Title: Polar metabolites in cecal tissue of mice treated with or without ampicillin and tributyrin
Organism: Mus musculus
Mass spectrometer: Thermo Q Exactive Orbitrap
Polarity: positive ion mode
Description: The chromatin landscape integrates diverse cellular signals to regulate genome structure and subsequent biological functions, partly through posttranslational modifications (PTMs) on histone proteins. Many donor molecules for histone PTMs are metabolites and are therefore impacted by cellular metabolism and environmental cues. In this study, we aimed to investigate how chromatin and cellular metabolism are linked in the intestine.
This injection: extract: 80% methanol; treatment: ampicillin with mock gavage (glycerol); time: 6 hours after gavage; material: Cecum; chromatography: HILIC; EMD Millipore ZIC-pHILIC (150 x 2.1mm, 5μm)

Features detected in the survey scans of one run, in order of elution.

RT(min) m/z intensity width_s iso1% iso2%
2.69 212.164 2.1e5 9 - -
2.69 202.086 1.9e5 11 - -
2.69 258.279 1.9e5 13 - -
2.69 189.123 1.7e5 11 - -
2.69 144.982 1.7e5 22 - -
2.69 149.023 1.6e5 9 - -
2.69 74.096 1.4e5 27 - -
2.69 88.112 1.3e5 23 - -
2.69 194.085 1.2e5 23 - -
2.69 223.096 1.1e5 7 - -
2.69 270.155 1.0e5 11 - -
2.69 258.170 9.5e4 13 - -
2.69 243.159 8.5e4 13 - -
2.69 143.107 8.2e4 31 - -
2.69 286.186 8.2e4 9 - -
2.69 64.016 8.1e4 13 - -
2.69 286.147 7.8e4 11 - -
2.69 146.980 7.7e4 23 - -
2.69 190.107 6.7e4 23 - -
2.69 85.065 6.4e4 29 - -
2.70 757.620 6.9e5 25 - -
2.70 562.348 2.4e5 9 - -
2.70 550.344 1.2e5 7 - -
2.72 186.113 5.7e5 9 10 -
2.72 185.129 5.4e5 14 10 -
2.72 199.108 2.9e5 7 - -
2.72 313.237 2.0e5 13 19 -
2.72 74.060 1.7e5 54 - -
2.72 188.165 1.6e5 9 - -
2.72 233.149 1.2e5 9 - -
2.72 243.207 1.1e5 9 - -
2.72 185.117 1.1e5 25 - -
2.72 370.259 8.5e4 20 - -
2.72 127.075 7.5e4 31 - -
2.72 111.044 6.6e4 7 - -
2.73 456.405 4.0e5 11 - -
2.73 462.291 3.0e5 9 - -
2.73 623.411 2.4e5 13 - -
2.73 673.527 2.3e5 9 - -
2.73 480.404 1.9e5 9 - -
2.73 638.309 1.2e5 11 - -
2.73 741.560 1.2e5 7 - -
2.75 88.076 8.5e5 25 5 -
2.75 222.076 2.0e5 7 - -
2.75 189.112 1.4e5 5 - -
2.75 163.039 1.3e5 7 - -
2.75 207.123 1.2e5 7 - -
2.75 134.063 9.9e4 7 - -
2.75 171.138 9.3e4 9 - -
2.75 83.049 9.1e4 18 - -
2.75 163.097 9.0e4 7 - -
2.75 242.160 8.1e4 7 - -
2.75 210.087 6.9e4 16 - -
2.76 594.376 7.1e5 13 31 -
2.76 606.449 6.8e5 11 36 -
2.76 538.351 3.0e5 13 - -
2.76 476.373 2.9e5 11 - -
2.76 580.360 2.2e5 7 - -
2.76 843.665 1.7e5 7 - -
2.78 196.097 7.4e5 7 9 -
2.78 132.102 4.8e5 9 - -
2.78 204.105 3.8e5 7 - -
2.78 300.290 2.8e5 9 - -
2.78 72.976 2.6e5 14 - -
2.78 148.097 2.3e5 14 - -
2.78 397.179 2.2e5 7 - -
2.78 246.243 2.1e5 9 - -
2.78 238.165 1.9e5 9 - -
2.78 139.112 1.9e5 14 - -
2.78 225.133 1.6e5 9 - -
2.78 418.265 1.6e5 9 - -
2.78 174.149 1.5e5 7 - -
2.78 234.149 1.4e5 9 - -
2.78 258.116 1.2e5 9 - -
2.78 296.170 1.2e5 12 - -
2.78 226.128 1.2e5 11 - -
2.78 279.144 1.1e5 12 - -
2.78 264.269 1.1e5 36 - -
2.78 262.238 9.5e4 7 - -
2.78 209.102 8.5e4 11 - -
2.78 117.102 7.9e4 23 - -
2.78 282.172 7.4e4 7 - -
2.78 340.175 6.8e4 7 - -
2.79 472.342 5.2e5 9 34 -
2.79 474.358 5.1e5 9 - -
2.79 592.470 3.8e5 12 - -
2.79 440.373 3.7e5 9 - -
2.79 464.373 1.6e5 9 - -
2.79 723.591 1.5e5 7 - -
2.81 230.248 8.1e5 9 14 -
2.81 177.112 5.2e5 9 - -
2.81 331.205 5.0e5 9 14 -
2.81 422.326 4.5e5 9 21 -
2.81 414.358 3.8e5 7 - -
2.81 122.027 2.6e5 12 - -
2.81 374.238 1.8e5 7 - -
2.81 335.212 1.5e5 7 - -
2.81 238.253 1.3e5 41 - -
2.81 412.342 1.2e5 7 - -
2.81 272.258 1.0e5 9 - -
2.81 266.284 9.8e4 12 - -
2.81 253.128 9.1e4 18 - -
2.81 126.034 6.9e4 12 - -
2.82 572.370 8.0e5 7 - -
2.82 536.371 4.9e5 9 - -
2.82 464.283 4.0e5 9 - -
2.84 386.326 3.4e5 9 - -
2.84 72.977 3.1e5 7 - -
2.84 85.027 1.2e5 7 - -
2.84 371.327 1.1e5 7 - -
2.84 85.028 1.1e5 9 - -
2.84 301.285 9.9e4 7 - -
2.84 392.280 7.7e4 7 - -
2.84 313.186 7.0e4 7 - -
2.85 494.361 6.9e5 11 - -
2.85 453.344 6.8e5 5 - -
2.85 581.437 4.9e5 16 - -
2.85 452.313 4.8e5 9 - -
2.85 468.368 4.5e5 9 - -
2.85 609.468 3.8e5 23 - -
2.85 531.309 3.5e5 7 - -
2.85 514.283 2.7e5 9 - -
2.87 244.191 8.0e5 9 17 -
2.87 200.145 7.0e5 9 11 -
2.87 218.085 6.4e5 9 - -
2.87 236.095 5.4e5 9 - -
2.87 288.217 5.2e5 7 15 -
2.87 330.264 4.9e5 9 19 -
2.87 226.180 4.9e5 9 11 17
2.87 227.175 4.9e5 9 17 -
2.87 368.280 4.6e5 7 34 -
2.87 316.248 4.5e5 7 15 -
2.87 258.243 3.3e5 9 - -
2.87 343.295 2.9e5 7 - -
2.87 416.337 2.9e5 7 29 -
2.87 326.378 2.9e5 9 - -
2.87 314.232 2.4e5 7 20 -
2.87 324.138 2.4e5 5 - -
2.87 208.154 2.3e5 9 - -
2.87 314.181 2.0e5 7 - -
2.87 342.264 2.0e5 7 - -
2.87 247.167 1.9e5 7 - -
2.87 199.149 1.9e5 9 - -
2.87 222.092 1.9e5 9 - -
2.87 160.043 1.9e5 9 - -
2.87 240.102 1.8e5 7 - -
2.87 358.295 1.8e5 7 - -
2.87 299.149 1.8e5 7 - -
2.87 174.113 1.7e5 14 - -
2.87 414.321 1.6e5 5 - -
2.87 402.285 1.6e5 5 - -
2.87 230.175 1.6e5 9 - -
2.87 388.306 1.6e5 9 - -
2.87 384.274 1.5e5 5 - -
2.87 362.254 1.5e5 5 - -
2.87 252.144 1.4e5 7 - -
2.87 358.207 1.3e5 7 - -
2.87 286.201 1.3e5 5 - -
2.87 216.159 1.3e5 9 - -
2.87 386.290 1.2e5 9 - -
2.87 360.275 1.2e5 9 - -
2.87 302.196 1.2e5 7 - -
2.87 231.170 1.2e5 9 - -
2.87 235.118 1.2e5 32 - -
2.87 402.234 1.1e5 7 - -
2.87 407.239 1.1e5 5 - -
2.87 275.143 9.1e4 7 - -
2.87 340.259 9.0e4 7 - -
2.87 234.134 8.8e4 7 - -
2.87 160.133 7.7e4 16 - -
2.87 245.186 7.6e4 7 - -
2.87 207.138 7.5e4 9 - -
2.87 220.100 6.5e4 7 - -
2.88 722.588 7.2e5 18 - -
2.88 515.315 6.7e5 9 - -
2.88 597.302 6.6e5 7 - -
2.88 579.292 6.3e5 7 - -
2.88 797.467 6.2e5 9 - -
2.88 554.325 6.1e5 9 - -
2.88 720.574 5.3e5 16 - -
2.88 581.307 5.1e5 7 - -
2.88 462.298 4.9e5 7 - -
2.88 550.278 4.8e5 7 - -
2.88 456.332 4.1e5 7 - -
2.88 666.433 3.4e5 9 - -
2.88 538.422 2.8e5 9 - -
2.88 476.276 2.5e5 7 - -
2.88 593.332 2.4e5 7 - -
2.90 181.026 8.2e5 31 6 -
2.90 239.139 7.8e5 9 13 -
2.90 202.180 5.2e5 11 11 -
2.90 192.069 2.9e5 14 - -
2.90 206.139 2.9e5 9 - -
2.90 255.065 2.4e5 23 18 -
2.90 423.362 2.4e5 9 - -
2.90 124.087 2.1e5 11 - -
2.90 204.069 2.1e5 108 - -
2.90 332.243 1.7e5 9 - -
2.90 274.201 1.6e5 7 - -
2.90 213.123 1.2e5 7 - -
2.90 353.174 1.2e5 7 - -
2.90 222.053 1.2e5 31 - -
2.90 168.102 9.9e4 9 - -
2.90 360.362 9.0e4 11 - -
2.90 196.076 8.9e4 11 - -
2.90 411.431 8.7e4 7 - -
2.90 216.123 8.7e4 11 - -
2.90 318.300 8.4e4 11 - -
2.90 183.113 8.1e4 9 - -
2.90 228.123 7.9e4 9 - -
2.90 209.154 7.1e4 11 - -
2.90 135.080 6.8e4 11 - -
2.90 258.170 6.6e4 11 - -
2.90 127.039 6.5e4 12 - -
2.90 184.133 6.4e4 36 - -
2.90 298.347 6.4e4 9 - -
2.91 468.345 8.4e5 7 - -
2.91 546.323 6.5e5 9 - -
2.91 441.373 6.3e5 9 - -
2.91 572.337 4.9e5 7 - -
2.91 603.292 4.8e5 9 - -
2.91 574.352 4.3e5 5 - -
2.91 599.319 4.2e5 7 - -
2.91 599.394 4.2e5 5 - -
2.93 332.331 5.9e5 14 24 -
2.93 125.071 1.7e5 13 - -
2.93 204.123 8.7e4 23 - -
2.93 142.086 7.9e4 94 - -
2.94 727.546 3.3e5 66 - -
2.94 838.556 2.8e5 11 - -
2.94 813.547 2.5e5 14 - -
2.96 241.204 6.8e5 16 31 -
2.96 298.097 5.3e5 29 11 -
2.96 250.129 2.6e5 14 8 -
2.96 204.087 1.6e5 14 - -
2.96 170.118 1.6e5 13 - -
2.96 172.097 1.1e5 31 - -
2.96 188.128 1.1e5 14 - -
2.96 170.092 8.8e4 80 - -
2.96 150.058 8.3e4 18 - -
2.96 304.212 7.8e4 11 - -
2.97 764.521 5.1e5 67 50 -
2.97 759.636 4.8e5 9 - -
2.97 706.538 4.7e5 31 - -
2.97 837.618 4.3e5 47 - -
2.97 771.571 2.4e5 56 - -
2.97 840.574 2.4e5 9 - -
2.97 764.558 2.3e5 38 - -
2.97 605.550 2.2e5 16 - -
2.97 717.525 2.1e5 60 - -
2.97 755.541 2.1e5 36 - -
2.97 628.537 1.8e5 11 - -
2.97 773.623 1.8e5 31 54 -
2.97 716.558 1.6e5 42 - -
2.99 101.071 1.7e5 14 - -
2.99 284.331 1.3e5 18 - -
2.99 369.384 1.3e5 20 24 -
2.99 253.155 1.1e5 24 - -
3.00 702.540 7.8e5 58 - -
3.00 776.557 5.2e5 66 - -
3.00 594.485 2.9e5 14 - -
3.00 729.561 2.7e5 56 - -
3.00 741.526 2.7e5 69 - -
3.00 718.573 2.1e5 47 - -
3.00 797.587 2.0e5 46 65 -
3.00 793.592 2.0e5 60 - -
3.00 692.521 1.9e5 11 - -
3.00 704.522 1.7e5 40 - -
3.00 791.623 1.6e5 9 - -
3.00 781.592 1.5e5 53 - -
3.00 862.631 1.3e5 11 - -
3.00 818.604 1.3e5 53 55 -
3.00 748.612 1.3e5 20 - -
3.00 740.557 1.2e5 7 - -
3.00 764.597 1.2e5 15 - -
3.00 822.635 7.8e4 40 - -
3.02 95.060 1.0e5 53 - -
3.03 718.537 5.7e5 66 44 -
3.03 722.511 4.6e5 60 - -
3.03 754.571 4.0e5 55 53 -
3.03 833.587 3.2e5 51 - -
3.03 778.572 2.8e5 77 - -
3.03 794.566 2.6e5 62 - -
3.03 831.571 2.1e5 71 - -
3.03 731.577 1.8e5 25 - -
3.03 842.662 1.5e5 33 - -
3.05 194.085 7.5e5 33 8 -
3.05 190.107 5.1e5 24 10 -
3.05 130.159 3.3e5 58 - -
3.05 106.086 1.6e5 29 - -
3.05 99.055 1.5e5 47 - -
3.05 150.113 1.5e5 33 - -
3.05 194.118 1.3e5 33 - -
3.05 416.215 9.1e4 38 - -
3.05 158.081 8.8e4 31 - -
3.06 793.556 2.5e5 58 - -
3.06 777.561 2.5e5 68 - -
3.06 870.694 1.4e5 38 - -
3.06 866.661 8.3e4 26 - -
3.08 100.112 7.3e5 111 - -
3.08 304.300 4.1e5 27 - -
3.08 59.061 2.5e5 75 - -
3.08 395.400 1.6e5 27 27 -
3.08 112.087 1.2e5 51 - -
3.08 102.055 1.2e5 62 - -
3.08 157.170 7.9e4 35 - -
3.08 126.066 6.4e4 36 - -
3.09 775.545 2.5e5 60 - -
3.09 796.524 1.8e5 27 - -
3.09 820.524 6.6e4 29 - -
3.09 824.651 6.4e4 31 - -
3.11 88.112 2.0e5 100 - -
3.11 105.074 1.5e5 35 - -
3.11 214.091 1.1e5 25 - -
3.12 654.331 3.2e5 111 - -
3.12 816.644 1.2e5 22 - -
3.12 674.511 1.1e5 44 - -
3.12 638.308 7.5e4 93 - -
3.14 305.303 8.9e4 27 - -
3.14 128.071 8.2e4 78 - -
3.14 389.353 6.7e4 24 - -
3.14 89.079 6.5e4 66 - -
3.15 767.540 3.6e5 64 - -
3.15 730.572 3.5e5 49 - -
3.15 780.588 3.3e5 60 - -
3.15 844.678 1.8e5 36 47 -
3.15 772.529 1.3e5 55 - -
3.15 742.635 7.8e4 24 - -
3.15 625.518 6.6e4 9 - -
3.15 698.511 6.5e4 5 - -
3.15 685.577 6.5e4 20 - -
3.17 149.082 1.7e5 69 - -
3.18 449.148 7.4e4 15 - -
3.18 872.707 7.2e4 49 - -
3.18 746.510 6.9e4 35 - -
3.20 338.342 2.5e5 64 26 -
3.21 738.506 1.9e5 55 52 -
3.21 687.576 1.3e5 29 - -
3.21 824.554 8.2e4 16 - -
3.21 797.527 8.0e4 26 - -
3.24 774.542 4.3e5 71 - -
3.24 715.608 1.1e5 46 - -
3.24 798.537 1.0e5 31 - -
3.24 773.530 6.6e4 42 - -
3.26 102.128 1.9e5 35 - -
3.26 124.052 1.8e5 69 - -
3.26 72.977 1.1e5 26 - -
3.27 686.573 3.0e5 40 - -
3.30 228.196 2.5e5 110 - -
3.30 139.098 1.5e5 60 - -
3.30 714.604 2.9e5 44 - -
3.39 651.442 7.0e4 66 - -
3.42 539.277 1.1e5 24 - -
3.45 61.040 3.2e5 79 - -
3.45 87.100 6.5e4 99 - -
3.48 790.536 1.5e5 31 42 -
3.51 557.287 1.2e5 27 - -
3.57 132.077 8.3e4 71 - -
3.60 258.116 1.1e5 24 - -
3.60 640.441 6.8e4 29 - -
3.63 351.017 1.1e5 20 - -
3.73 655.335 1.5e5 108 22 -
3.75 276.196 2.5e5 102 - -
3.75 147.076 1.4e5 90 - -
3.78 161.092 1.2e5 80 - -
3.90 74.071 8.6e4 7 - -
3.93 285.076 3.9e5 24 19 -
3.93 163.133 2.0e5 82 - -
3.93 186.058 1.8e5 106 - -
3.93 72.978 9.0e4 9 - -
3.97 153.066 8.6e5 88 8 -
3.97 210.087 7.5e4 84 - -
4.00 260.132 1.5e5 22 - -
4.00 730.595 1.4e5 29 - -
4.03 717.590 7.3e4 44 - -
4.06 690.563 9.5e4 48 - -
4.09 652.537 1.2e5 35 - -
4.12 702.564 2.2e5 46 - -
4.12 689.558 1.9e5 60 - -
4.12 613.519 8.5e4 27 41 -
4.12 845.553 7.2e4 27 - -
4.12 621.310 6.7e4 55 - -
4.12 585.524 6.7e4 33 - -
4.15 276.139 3.0e5 24 12 6
4.15 154.050 8.1e4 35 - -
4.15 637.305 1.7e5 111 - -
4.15 653.549 1.1e5 35 44 -
4.15 611.539 1.0e5 28 - -
4.15 663.453 7.3e4 57 - -
4.18 623.503 4.0e5 35 39 -
4.18 630.554 1.9e5 38 29 -
4.18 857.516 1.1e5 44 - -
4.21 72.978 7.2e4 27 - -
4.21 701.558 7.5e5 64 - -
4.21 859.532 4.4e5 38 59 -
4.21 675.543 2.4e5 51 - -
4.21 651.534 2.3e5 46 - -
4.21 520.509 9.1e4 82 - -
4.25 629.546 4.5e5 42 - -
4.25 863.563 3.3e5 40 - -
